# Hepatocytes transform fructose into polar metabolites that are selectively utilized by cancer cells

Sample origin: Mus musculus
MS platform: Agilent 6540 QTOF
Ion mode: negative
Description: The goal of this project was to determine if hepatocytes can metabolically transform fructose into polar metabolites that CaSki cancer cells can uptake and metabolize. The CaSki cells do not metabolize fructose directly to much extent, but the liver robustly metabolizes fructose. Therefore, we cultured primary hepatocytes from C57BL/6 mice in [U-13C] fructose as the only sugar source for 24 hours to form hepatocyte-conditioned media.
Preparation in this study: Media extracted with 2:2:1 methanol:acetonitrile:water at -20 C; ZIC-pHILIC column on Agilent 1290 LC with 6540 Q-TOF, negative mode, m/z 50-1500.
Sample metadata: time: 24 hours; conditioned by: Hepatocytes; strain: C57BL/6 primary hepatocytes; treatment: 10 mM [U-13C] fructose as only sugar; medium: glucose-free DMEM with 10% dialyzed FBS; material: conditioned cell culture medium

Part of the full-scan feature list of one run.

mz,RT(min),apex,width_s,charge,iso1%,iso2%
135.901,5.50,8.7e2,13,-,-,-
598.637,5.50,8.5e2,15,-,-,-
476.727,5.50,8.2e2,16,-,-,-
594.648,5.50,7.2e2,10,-,-,-
558.599,5.52,1.3e3,8,-,-,-
544.644,5.52,1.0e3,14,-,-,-
548.650,5.52,1.0e3,17,-,-,-
552.643,5.52,9.8e2,18,-,-,-
218.970,5.52,9.2e2,13,-,-,-
486.676,5.52,8.8e2,6,-,-,-
418.761,5.52,7.0e2,11,-,-,-
490.690,5.54,1.6e3,20,-,-,-
618.560,5.54,1.1e3,8,-,-,-
146.985,5.54,8.7e2,11,-,-,-
324.769,5.55,2.1e3,11,-,-,-
116.956,5.55,1.9e3,6,-,-,-
432.728,5.55,1.7e3,25,-,-,-
434.722,5.55,1.4e3,25,-,-,-
171.834,5.55,1.1e3,10,-,-,-
534.685,5.55,1.1e3,7,-,-,-
530.683,5.55,1.0e3,16,-,-,-
138.864,5.55,1.0e3,22,-,-,-
600.627,5.55,6.9e2,10,-,-,-
548.644,5.57,1.3e3,28,-,-,-
135.026,5.57,1.2e3,7,-,-,-
227.203,5.57,7.6e2,10,-,-,-
372.778,5.59,1.2e3,12,-,-,-
608.604,5.59,1.1e3,16,-,-,-
150.097,5.59,9.8e2,26,-,-,-
376.771,5.59,9.1e2,16,-,-,-
606.605,5.59,7.9e2,14,-,-,-
294.182,5.59,7.5e2,15,-,-,-
308.798,5.60,2.9e3,46,-,-,-
318.806,5.60,1.4e3,5,-,-,-
167.839,5.60,1.4e3,56,-,-,-
254.834,5.60,1.2e3,4,-,-,-
138.861,5.60,9.6e2,15,-,-,-
242.882,5.60,8.5e2,10,-,-,-
124.003,5.60,8.2e2,14,-,-,-
488.688,5.62,9.5e2,15,-,-,-
91.022,5.62,8.7e2,22,-,-,-
793.456,5.62,8.3e2,11,-,-,-
115.076,5.62,7.0e2,14,-,-,-
856.384,5.62,6.9e2,18,-,-,-
310.795,5.64,1.9e3,32,-,-,-
492.685,5.64,1.6e3,28,-,-,-
75.034,5.64,1.5e3,67,-,-,-
135.031,5.64,1.4e3,7,-,-,-
141.031,5.64,9.3e2,7,-,-,-
300.844,5.64,8.1e2,8,-,-,-
616.555,5.65,1.1e3,11,-,-,-
546.648,5.65,1.1e3,8,-,-,-
1142.193,5.65,8.5e2,8,-,-,-
787.477,5.65,7.9e2,18,-,-,-
218.884,5.65,7.6e2,10,-,-,-
248.066,5.65,7.4e2,7,-,-,-
444.975,5.67,1.6e3,59,-,-,-
486.680,5.67,1.0e3,14,-,-,-
448.680,5.67,9.8e2,13,-,-,-
620.553,5.69,1.9e3,55,-,-,-
223.052,5.69,1.1e3,8,-,-,-
824.416,5.69,7.3e2,13,-,-,-
306.800,5.70,2.0e3,33,-,-,-
789.475,5.70,8.9e2,28,-,-,-
1146.185,5.70,7.9e2,25,-,-,-
538.686,5.70,7.6e2,8,-,-,-
1000.297,5.70,7.4e2,9,-,-,-
1088.230,5.70,7.2e2,24,-,-,-
246.061,5.72,1.7e3,10,-,-,-
174.965,5.72,1.7e3,9,-,-,-
498.643,5.72,1.3e3,6,-,-,-
426.720,5.72,1.1e3,14,-,-,-
372.771,5.72,8.1e2,7,-,-,-
198.947,5.74,2.0e3,8,-,-,-
490.975,5.74,1.0e3,9,-,-,-
424.716,5.74,9.7e2,17,-,-,-
616.561,5.74,9.7e2,23,-,-,-
171.830,5.74,8.4e2,11,-,-,-
346.877,5.75,1.7e3,9,-,-,-
798.426,5.75,1.3e3,15,-,-,-
298.840,5.75,1.0e3,10,-,-,-
542.651,5.75,9.0e2,9,-,-,-
852.387,5.75,8.7e2,27,-,-,-
1028.259,5.75,8.0e2,17,-,-,-
791.464,5.77,1.0e3,25,-,-,-
737.474,5.77,8.2e2,11,-,-,-
146.980,5.77,7.1e2,9,-,-,-
794.430,5.79,1.9e3,65,1,39,-
490.967,5.79,9.7e2,17,-,-,-
790.446,5.79,8.9e2,33,-,-,-
90.935,5.79,7.7e2,10,-,-,-
501.639,5.79,7.4e2,9,-,-,-
707.493,5.79,7.1e2,15,-,-,-
792.436,5.80,1.5e3,50,-,-,-
114.947,5.80,1.4e3,30,-,-,-
53.040,5.80,1.3e3,29,-,-,-
145.079,5.80,9.9e2,11,-,-,-
616.554,5.80,9.3e2,8,-,-,-
970.314,5.80,8.9e2,50,-,-,-
472.709,5.80,7.8e2,8,-,-,-
239.064,5.80,7.3e2,11,-,-,-
622.550,5.82,1.3e3,45,-,-,-
121.028,5.82,9.6e2,7,-,-,-
110.898,5.82,9.6e2,16,-,-,-
220.085,5.82,9.6e2,10,-,-,-
566.589,5.82,9.4e2,23,-,-,-
736.464,5.82,9.3e2,31,-,-,-
968.311,5.82,8.4e2,11,-,-,-
793.464,5.82,8.2e2,7,-,-,-
286.908,5.82,7.7e2,10,-,-,-
195.045,5.82,7.5e2,10,-,-,-
448.672,5.84,1.5e3,62,-,-,-
169.838,5.84,1.4e3,35,-,-,-
312.908,5.84,1.3e3,5,-,-,-
274.800,5.84,1.1e3,15,-,-,-
166.866,5.84,1.1e3,10,-,-,-
417.181,5.84,8.8e2,8,-,-,-
192.054,5.84,8.4e2,6,-,-,-
422.769,5.84,8.2e2,6,-,-,-
390.716,5.85,1.3e3,39,-,-,-
230.989,5.85,1.3e3,23,-,-,-
332.756,5.85,1.2e3,24,-,-,-
558.600,5.87,2.5e3,58,-,-,-
440.685,5.87,1.9e3,43,-,-,-
498.647,5.87,1.4e3,11,-,-,-
116.955,5.87,1.3e3,24,-,-,-
218.968,5.87,1.2e3,18,-,-,-
484.672,5.87,8.5e2,7,-,-,-
854.392,5.87,8.2e2,26,-,-,-
735.474,5.87,7.2e2,13,-,-,-
111.018,5.87,6.9e2,6,-,-,-
214.839,5.89,2.3e3,8,-,-,-
798.424,5.89,1.2e3,43,-,-,-
223.055,5.89,1.1e3,14,-,-,-
257.942,5.89,1.0e3,38,-,-,-
793.450,5.89,8.2e2,10,-,-,-
649.528,5.89,8.1e2,15,-,-,-
175.069,5.89,6.9e2,8,-,-,-
314.907,5.90,1.1e3,21,-,-,-
171.836,5.90,9.6e2,6,-,-,-
680.508,5.90,8.8e2,12,-,-,-
648.535,5.90,8.7e2,20,-,-,-
344.736,5.90,7.9e2,13,-,-,-
232.918,5.90,7.3e2,21,-,-,-
306.021,5.90,7.0e2,10,-,-,-
497.675,5.90,6.9e2,13,-,-,-
101.069,5.92,1.7e3,16,-,-,-
119.040,5.92,1.1e3,10,-,-,-
800.424,5.92,1.0e3,22,-,-,-
325.191,5.92,7.8e2,12,-,-,-
796.426,5.94,1.7e3,65,-,-,-
591.572,5.94,8.6e2,18,-,-,-
209.936,5.94,7.7e2,11,-,-,-
564.592,5.95,2.1e3,31,-,-,-
256.241,5.95,1.0e3,25,-,-,-
276.079,5.95,9.7e2,7,-,-,-
178.846,5.95,8.5e2,7,-,-,-
426.710,5.95,7.2e2,13,-,-,-
332.156,5.95,7.1e2,9,-,-,-
274.075,5.97,2.5e3,18,-,-,-
269.058,5.97,1.2e3,9,-,-,-
200.956,5.97,1.2e3,7,-,-,-
166.057,5.97,9.2e2,19,-,-,-
619.560,5.97,9.0e2,6,-,-,-
382.725,5.99,2.8e3,58,-,-,-
506.632,5.99,1.8e3,38,-,-,-
244.099,5.99,1.6e3,14,-,-,-
271.063,5.99,1.5e3,22,-,-,-
390.709,5.99,1.2e3,9,-,-,-
275.079,5.99,8.9e2,11,-,-,-
294.184,5.99,8.5e2,14,-,-,-
129.002,6.00,1.4e3,22,-,-,-
498.643,6.00,1.3e3,21,-,-,-
173.967,6.00,9.6e2,7,-,-,-
188.982,6.00,9.1e2,11,-,-,-
331.924,6.02,2.7e3,43,-,-,-
198.954,6.02,2.1e3,15,-,-,-
272.065,6.02,1.7e3,13,-,-,-
152.990,6.02,1.4e3,5,-,-,-
244.103,6.02,1.2e3,10,-,-,-
334.918,6.02,9.1e2,10,-,-,-
368.751,6.02,8.0e2,13,-,-,-
175.970,6.02,7.0e2,8,-,-,-
618.556,6.04,1.8e3,59,-,-,-
140.978,6.04,1.6e3,9,-,-,-
169.836,6.04,1.2e3,41,-,-,-
333.923,6.04,1.1e3,15,-,-,-
284.273,6.04,8.0e2,16,-,-,-
342.734,6.04,7.9e2,11,-,-,-
224.824,6.04,7.8e2,7,-,-,-
150.994,6.05,2.4e3,9,-,-,-
284.779,6.05,1.4e3,23,-,-,-
234.931,6.05,1.4e3,49,-,-,-
206.073,6.05,1.1e3,10,-,-,-
150.098,6.05,9.7e2,8,-,-,-
278.938,6.05,9.4e2,9,-,-,-
566.592,6.05,8.1e2,13,-,-,-
258.920,6.05,7.7e2,10,-,-,-
171.833,6.05,7.4e2,6,-,-,-
1028.272,6.05,7.2e2,11,-,-,-
253.944,6.07,1.8e3,33,-,-,-
458.654,6.07,8.0e2,10,-,-,-
149.002,6.07,7.6e2,12,-,-,-
254.833,6.07,7.1e2,10,-,-,-
246.064,6.09,2.4e3,22,-,-,-
156.881,6.09,2.0e3,48,-,-,-
257.944,6.09,1.1e3,17,-,-,-
365.248,6.09,9.0e2,13,-,-,-
490.977,6.09,8.9e2,10,-,-,-
366.759,6.09,8.0e2,8,-,-,-
294.986,6.10,2.3e3,37,-,-,-
564.587,6.10,1.8e3,9,-,-,-
119.951,6.10,1.7e3,41,-,-,-
128.907,6.10,9.2e2,26,-,-,-
286.774,6.10,8.5e2,9,-,-,-
175.070,6.10,7.8e2,8,-,-,-
145.981,6.10,7.4e2,10,-,-,-
251.949,6.12,2.0e3,44,-,-,-
274.796,6.12,1.4e3,36,-,-,-
680.508,6.12,9.0e2,15,-,-,-
590.578,6.12,8.7e2,11,-,-,-
121.949,6.12,7.7e2,23,-,-,-
198.956,6.14,2.3e3,26,-,-,-
333.918,6.14,9.4e2,17,-,-,-
544.966,6.14,8.2e2,8,-,-,-
164.013,6.14,8.2e2,6,-,-,-
329.927,6.15,2.5e3,37,-,-,-
176.960,6.15,2.0e3,39,-,-,-
220.078,6.15,1.5e3,11,-,-,-
200.955,6.15,9.2e2,7,-,-,-
236.933,6.15,8.5e2,13,-,-,-
462.649,6.15,8.4e2,8,-,-,-
184.964,6.17,9.5e2,9,-,-,-
402.693,6.17,8.5e2,7,-,-,-
154.987,6.17,7.7e2,10,-,-,-
176.845,6.17,7.2e2,23,-,-,-
248.062,6.19,1.2e3,15,-,-,-
138.861,6.19,1.1e3,29,-,-,-
135.945,6.19,9.7e2,14,-,-,-
518.618,6.19,9.0e2,6,-,-,-
310.794,6.20,1.2e3,32,-,-,-
738.462,6.20,8.8e2,13,-,-,-
589.567,6.20,8.0e2,8,-,-,-
294.184,6.22,1.2e3,18,-,-,-
494.973,6.22,1.1e3,55,-,-,-
180.992,6.22,1.0e3,10,-,-,-
138.864,6.22,9.5e2,17,-,-,-
648.528,6.22,9.1e2,14,-,-,-
368.757,6.22,8.0e2,9,-,-,-
95.986,6.22,7.9e2,13,-,-,-
388.969,6.22,7.0e2,9,-,-,-
331.154,6.24,2.8e3,45,1,29,-
564.592,6.24,1.5e3,22,-,-,-
314.909,6.24,1.2e3,22,-,-,-
155.047,6.24,1.1e3,11,-,-,-
123.018,6.24,8.7e2,10,-,-,-
238.987,6.24,8.6e2,11,-,-,-
424.708,6.24,8.0e2,14,-,-,-
91.022,6.24,7.0e2,13,-,-,-
246.067,6.25,2.4e3,7,-,-,-
217.034,6.25,1.7e3,28,-,-,-
220.073,6.25,1.4e3,10,-,-,-
248.056,6.25,1.1e3,9,-,-,-
216.038,6.25,9.2e2,10,-,-,-
170.855,6.25,8.7e2,7,-,-,-
256.058,6.27,2.0e3,44,-,-,-
417.185,6.27,1.8e3,31,-,-,-
75.035,6.27,1.1e3,8,-,-,-
171.836,6.27,7.5e2,10,-,-,-
130.086,6.27,7.1e2,6,-,-,-
400.692,6.27,7.0e2,8,-,-,-
150.995,6.29,2.8e3,22,-,-,-
393.284,6.29,1.2e3,12,-,-,-
288.977,6.29,1.2e3,6,-,-,-
678.512,6.29,1.1e3,48,-,-,-
178.844,6.29,8.5e2,15,-,-,-
312.911,6.30,2.3e3,38,-,-,-
284.778,6.30,1.9e3,25,-,-,-
153.049,6.30,1.6e3,11,-,-,-
244.098,6.30,1.5e3,18,-,-,-
142.933,6.30,1.4e3,10,-,-,-
234.934,6.30,1.1e3,15,-,-,-
365.254,6.30,8.5e2,14,-,-,-
199.963,6.30,7.7e2,12,-,-,-
516.616,6.30,7.2e2,8,-,-,-
735.588,6.32,1.3e3,23,1,57,-
616.553,6.32,8.8e2,7,-,-,-
175.967,6.32,8.2e2,14,-,-,-
544.974,6.32,7.5e2,9,-,-,-
506.631,6.34,1.4e3,17,-,-,-
236.079,6.34,1.0e3,6,-,-,-
490.976,6.34,1.0e3,10,-,-,-
218.967,6.34,9.8e2,9,-,-,-
286.913,6.34,9.8e2,6,-,-,-
566.593,6.34,9.5e2,12,-,-,-
622.551,6.34,9.3e2,9,-,-,-
458.652,6.34,8.3e2,16,-,-,-
111.017,6.34,8.2e2,17,-,-,-
190.051,6.35,2.4e3,10,-,-,-
330.160,6.35,1.8e3,42,-,-,-
191.046,6.35,1.8e3,16,-,-,-
273.102,6.35,1.1e3,12,-,-,-
130.902,6.35,1.1e3,34,-,-,-
1028.266,6.35,7.8e2,9,-,-,-
125.904,6.37,1.2e3,26,-,-,-
135.936,6.37,1.1e3,7,-,-,-
955.983,6.37,8.8e2,46,-,-,-
400.701,6.37,7.7e2,11,-,-,-
194.054,6.39,1.5e3,7,-,-,-
226.820,6.39,1.2e3,32,-,-,-
393.280,6.39,1.1e3,14,-,-,-
274.793,6.39,1.1e3,10,-,-,-
518.608,6.39,9.1e2,8,-,-,-
276.938,6.39,8.8e2,15,-,-,-
328.164,6.39,7.4e2,5,-,-,-
244.103,6.40,1.7e3,13,-,-,-
286.776,6.40,1.5e3,19,-,-,-
129.004,6.40,1.4e3,11,-,-,-
121.946,6.40,9.9e2,11,-,-,-
342.740,6.40,9.9e2,24,-,-,-
678.518,6.40,8.0e2,14,-,-,-
419.181,6.40,8.0e2,28,-,-,-
176.963,6.42,1.9e3,16,-,-,-
232.919,6.42,1.2e3,20,-,-,-
325.189,6.42,1.0e3,17,-,-,-
224.821,6.42,9.9e2,29,-,-,-
304.016,6.42,8.6e2,11,-,-,-
311.915,6.42,7.4e2,12,-,-,-
72.944,6.44,1.6e3,45,-,-,-
53.040,6.44,1.4e3,40,-,-,-
282.780,6.44,1.3e3,22,-,-,-
620.558,6.44,1.2e3,11,-,-,-
304.021,6.44,1.1e3,30,-,-,-
170.855,6.44,9.7e2,8,-,-,-
460.657,6.44,9.0e2,14,-,-,-
576.569,6.44,7.1e2,6,-,-,-
1088.223,6.44,6.9e2,9,-,-,-
70.947,6.45,2.1e3,43,-,-,-
251.952,6.45,1.6e3,10,-,-,-
230.999,6.45,9.9e2,6,-,-,-
237.123,6.45,9.2e2,7,-,-,-
256.237,6.45,8.4e2,7,-,-,-
206.070,6.47,2.4e3,19,-,-,-
110.899,6.47,2.0e3,9,-,-,-
342.098,6.47,1.6e3,12,-,-,-
280.988,6.47,1.1e3,43,-,-,-
390.715,6.47,1.0e3,6,-,-,-
200.958,6.47,9.1e2,14,-,-,-
61.057,6.47,6.9e2,30,-,-,-
246.063,6.49,2.9e3,16,-,-,-
166.863,6.49,1.8e3,31,-,-,-
168.860,6.49,1.7e3,34,-,-,-
286.780,6.49,1.3e3,12,-,-,-
228.031,6.49,1.2e3,12,-,-,-
108.903,6.50,2.4e3,32,-,-,-
138.043,6.50,1.8e3,9,-,-,-
344.733,6.50,1.1e3,25,-,-,-
178.843,6.50,8.1e2,5,-,-,-
208.086,6.52,2.8e3,5,-,-,-
325.025,6.52,1.9e3,11,-,-,-
110.901,6.52,1.8e3,35,-,-,-
132.043,6.52,1.8e3,11,-,-,-
586.181,6.52,1.5e3,9,-,-,-
142.017,6.52,1.3e3,9,-,-,-
342.735,6.52,1.2e3,10,-,-,-
129.055,6.52,7.6e2,7,-,-,-
88.041,6.54,2.2e3,7,-,-,-
132.039,6.54,2.1e3,8,-,-,-
210.043,6.54,1.8e3,6,-,-,-
288.055,6.54,1.7e3,8,-,-,-
155.047,6.54,1.6e3,10,-,-,-
288.977,6.54,1.1e3,7,-,-,-
327.025,6.54,1.1e3,8,-,-,-
338.972,6.54,1.0e3,6,-,-,-
238.100,6.54,9.8e2,6,-,-,-
574.127,6.54,9.2e2,13,-,-,-
169.833,6.54,9.1e2,7,-,-,-
324.038,6.54,8.2e2,7,-,-,-
165.039,6.55,1.4e3,11,-,-,-
575.114,6.55,9.1e2,12,-,-,-
248.842,6.57,2.6e3,6,-,-,-
444.979,6.57,1.5e3,83,-,-,-
75.034,6.57,1.1e3,12,-,-,-
202.887,6.57,9.8e2,6,-,-,-
490.976,6.57,8.2e2,12,-,-,-
121.026,6.57,7.5e2,8,-,-,-
240.996,6.57,7.3e2,11,-,-,-
90.936,6.59,1.1e3,13,-,-,-
114.056,6.59,9.4e2,6,-,-,-
257.940,6.59,8.7e2,8,-,-,-
306.858,6.60,1.9e3,9,-,-,-
362.819,6.60,1.4e3,4,-,-,-
298.843,6.60,1.2e3,5,-,-,-
156.908,6.60,1.1e3,6,-,-,-
404.811,6.60,8.5e2,9,-,-,-
248.898,6.62,2.9e3,8,-,-,-
244.991,6.62,2.6e3,20,-,-,-
304.862,6.62,2.3e3,9,-,-,-
114.951,6.62,2.0e3,6,-,-,-
344.855,6.62,1.8e3,9,-,-,-
